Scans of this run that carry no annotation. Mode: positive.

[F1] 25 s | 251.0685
85.0273:7 127.0407:7 136.0610:6 140.0143:7 158.0276:6 186.0215:30 188.0360:5 195.0753:8 204.0326:15 251.0696:100

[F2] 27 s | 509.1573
136.0612:6 177.0549:8 229.0852:7 251.0690:33 252.0725:6 268.1054:9 281.0789:100 282.0827:11 289.0906:19 299.0904:12

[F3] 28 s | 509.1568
136.0619:8 177.0538:7 229.0866:7 251.0696:38 252.0723:9 268.1048:9 281.0795:100 282.0834:13 289.0894:18 299.0889:19

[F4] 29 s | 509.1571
136.0639:10 177.0561:9 229.0867:6 251.0672:34 268.1053:9 269.0786:7 281.0791:100 282.0815:21 289.0909:22 299.0893:13

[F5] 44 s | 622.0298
188.0701:7 229.9236:6 290.9303:6 291.9395:6 301.1259:8 303.1037:11 367.1857:22 540.0032:8 558.0231:11 622.0281:100

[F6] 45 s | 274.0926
97.0272:18 100.0739:14 154.0890:15 165.0924:16 229.0459:15 229.0860:100 231.0501:17 232.0782:19 259.0937:16 274.0928:21

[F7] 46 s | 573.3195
81.0303:22 125.0568:26 205.0963:16 243.1728:45 261.0573:15 327.1595:36 337.0548:11 345.2417:100 346.2452:27 349.1421:58

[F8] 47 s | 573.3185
81.0311:12 125.0588:30 166.0829:9 243.1719:36 261.0521:12 327.1657:28 337.0547:26 345.2393:100 346.2454:17 349.1425:61

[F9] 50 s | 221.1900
90.0530:33 95.0851:30 101.0254:31 123.1195:47 135.1209:30 149.1328:41 175.0446:38 202.1092:32 203.1860:49 221.1923:100

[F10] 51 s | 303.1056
141.0546:21 177.0073:22 203.0508:25 229.0898:49 259.0989:59 260.0931:33 272.0720:25 290.0756:36 301.1264:100 303.1045:62

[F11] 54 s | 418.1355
108.0822:22 127.0414:13 152.0696:30 170.0813:17 177.0581:18 245.1067:12 254.1019:17 268.0836:14 400.1361:12 418.1389:100

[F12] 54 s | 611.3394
105.0355:7 205.1021:5 230.0880:5 243.0476:12 287.0703:6 287.1087:8 289.0898:100 290.0915:10 349.1386:7 350.1453:10

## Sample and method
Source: Citrus sinensis
Acquired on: maXis 4G
Preparation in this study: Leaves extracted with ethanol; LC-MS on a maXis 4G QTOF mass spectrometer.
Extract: ethanol
Material: leaf
Method: maXis 4G LC-MS
Title: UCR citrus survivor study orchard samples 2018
